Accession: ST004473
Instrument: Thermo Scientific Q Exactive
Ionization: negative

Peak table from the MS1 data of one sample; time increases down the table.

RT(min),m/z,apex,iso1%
9.56,136.016,7.0e4,-
9.56,129.050,5.3e4,-
9.56,129.992,3.9e4,-
9.56,196.025,3.6e4,-
9.58,131.042,4.2e5,-
9.58,73.029,4.1e5,-
9.58,219.078,9.8e4,-
9.58,116.043,5.7e4,-
9.60,377.123,4.0e5,14
9.60,214.070,2.6e5,-
9.60,308.045,2.6e5,-
9.60,272.099,2.1e5,-
9.60,268.122,2.1e5,-
9.60,276.044,1.7e5,-
9.60,228.064,1.4e5,-
9.60,294.094,1.1e5,-
9.60,246.028,1.1e5,-
9.60,323.157,1.0e5,-
9.60,190.043,9.1e4,-
9.60,342.016,8.3e4,-
9.60,120.020,7.4e4,-
9.60,299.138,6.8e4,-
9.60,156.965,6.5e4,-
9.60,127.041,6.0e4,-
9.60,199.134,5.7e4,-
9.60,248.057,5.1e4,-
9.60,307.047,5.0e4,-
9.60,110.025,5.0e4,-
9.63,188.046,2.6e5,-
9.63,252.083,2.3e5,-
9.63,116.973,1.6e5,-
9.63,117.056,1.4e5,-
9.63,448.197,1.2e5,-
9.63,318.055,1.1e5,-
9.63,269.249,9.8e4,-
9.63,317.140,8.6e4,-
9.63,250.112,8.1e4,-
9.63,147.946,7.8e4,-
9.63,343.173,7.6e4,-
9.63,319.097,6.7e4,-
9.63,365.167,6.5e4,-
9.63,389.129,6.4e4,-
9.63,115.921,6.3e4,-
9.63,78.919,5.0e4,-
9.63,294.011,4.8e4,-
9.63,103.004,4.7e4,-
9.63,127.035,4.2e4,-
9.65,288.077,3.5e5,14
9.65,246.066,1.8e5,-
9.65,143.071,1.8e5,-
9.65,317.102,1.3e5,-
9.65,128.045,7.8e4,-
9.65,136.991,5.3e4,-
9.65,145.087,5.0e4,-
9.65,334.086,4.8e4,-
9.67,204.055,1.7e5,-
9.67,293.176,1.3e5,-
9.67,359.150,1.1e5,-
9.67,136.863,1.1e5,-
9.67,145.051,8.2e4,-
9.67,155.071,6.8e4,-
9.67,307.053,6.8e4,-
9.67,89.926,5.7e4,-
9.67,192.105,4.7e4,-
9.70,241.217,1.4e5,-
9.70,138.988,8.2e4,-
9.70,274.097,5.3e4,-
9.72,248.024,6.4e4,-
9.72,336.149,4.3e4,-
9.74,154.062,5.6e4,-
9.77,128.072,1.2e5,-
9.77,286.974,7.0e4,-
9.77,118.970,6.2e4,-
9.77,370.080,5.6e4,-
9.77,92.975,5.3e4,-
9.77,328.070,4.7e4,-
9.77,121.072,3.8e4,-
9.79,158.939,7.7e4,-
9.79,160.936,5.2e4,-
9.79,213.015,4.7e4,-
9.79,262.929,4.0e4,-
9.79,105.979,3.9e4,-
9.81,133.050,1.4e5,-
9.81,175.984,9.1e4,-
9.84,140.963,1.7e5,-
9.84,246.981,1.6e5,-
9.84,143.021,1.3e5,-
9.84,220.996,6.8e4,-
9.84,328.985,5.4e4,-
9.84,215.129,5.2e4,-
9.86,105.989,3.5e5,-
9.86,301.121,9.2e4,-
9.86,101.981,6.8e4,-
9.86,310.935,4.6e4,-
9.86,207.945,4.3e4,-
9.88,236.971,1.1e5,-
9.88,137.024,9.0e4,-
9.91,336.012,3.7e4,-
9.93,206.002,1.2e5,-
9.93,244.032,4.6e4,-
9.96,234.976,3.2e5,-
9.96,233.021,2.8e5,-
9.96,319.077,1.9e5,12
9.96,149.043,1.5e5,-
9.96,100.040,1.2e5,-
9.96,324.006,1.2e5,-
9.96,294.001,7.8e4,-
9.96,270.040,6.8e4,-
9.96,326.002,4.4e4,-
9.96,312.050,4.0e4,-
9.98,134.047,3.7e5,-
9.98,188.036,1.7e5,-
9.98,306.033,7.6e4,-
9.98,222.012,7.3e4,-
9.98,290.056,6.4e4,-
9.98,126.020,6.0e4,-
9.98,264.023,5.4e4,-
9.98,359.973,4.1e4,-
10.00,148.101,2.3e5,-
10.00,141.070,1.6e5,-
10.00,144.030,1.2e5,-
10.00,232.026,7.7e4,-
10.03,149.041,6.5e4,-
10.05,147.986,2.2e5,-
10.05,202.026,1.4e5,-
10.05,115.004,1.2e5,-
10.05,299.006,6.5e4,-
10.05,208.000,4.6e4,-
10.10,235.974,7.1e4,-
10.10,283.029,4.2e4,-
10.10,179.035,4.1e4,-
10.12,141.071,1.5e5,-
10.12,147.987,1.4e5,-
10.12,140.964,1.4e5,-
10.12,123.989,1.1e5,-
10.12,143.991,1.0e5,-
10.12,256.996,6.5e4,-
10.15,122.994,4.6e4,-
10.15,222.915,4.5e4,-
10.17,228.958,3.9e4,-
10.19,174.105,4.3e5,-
10.19,132.982,3.1e5,-
10.19,254.171,2.3e5,-
10.19,297.157,2.0e5,-
10.19,199.098,1.2e5,-
10.19,129.020,1.1e5,-
10.19,380.164,1.1e5,-
10.19,132.030,1.1e5,-
10.19,361.156,8.7e4,-
10.19,156.121,7.5e4,-
10.19,159.015,6.6e4,-
10.19,320.143,5.5e4,-
10.19,240.964,4.2e4,-
10.19,223.025,3.7e4,-
10.22,130.135,3.9e5,-
10.22,221.951,3.2e5,-
10.22,90.971,3.2e5,-
10.22,134.061,1.4e5,-
10.22,201.113,1.0e5,-
10.22,144.976,1.0e5,-
10.22,94.030,1.0e5,-
10.22,261.944,8.7e4,-
10.22,327.916,5.1e4,-
10.22,184.968,3.9e4,-
10.24,116.035,1.7e5,-
10.24,105.019,1.2e5,-
10.24,221.067,1.1e5,-
10.24,237.092,1.1e5,-
10.24,142.996,8.3e4,-
10.24,182.057,8.0e4,-
10.24,108.029,7.1e4,-
10.24,96.960,6.2e4,-
10.24,218.044,5.2e4,-
10.24,112.937,4.9e4,-
10.24,281.039,4.9e4,-
10.24,182.010,4.5e4,-
10.24,200.969,3.7e4,-
10.24,278.065,3.7e4,-
10.27,171.066,2.2e5,-
10.27,117.929,2.1e5,-
10.27,108.022,1.3e5,-
10.27,127.077,1.3e5,-
10.27,224.057,1.0e5,-
10.27,343.072,9.6e4,-
10.27,259.057,7.3e4,-
10.27,171.041,7.2e4,-
10.27,192.061,6.6e4,-
10.27,152.072,6.4e4,-
10.27,109.030,5.9e4,-
10.27,118.927,5.9e4,-
10.27,139.043,5.7e4,-
10.27,189.077,5.5e4,-
10.27,217.108,5.1e4,-
10.27,272.884,4.7e4,-
10.27,315.114,4.3e4,-
10.27,192.911,4.3e4,-
10.27,200.068,4.2e4,-
10.27,173.057,3.9e4,-
10.27,213.077,3.6e4,-
10.29,348.140,3.2e5,9
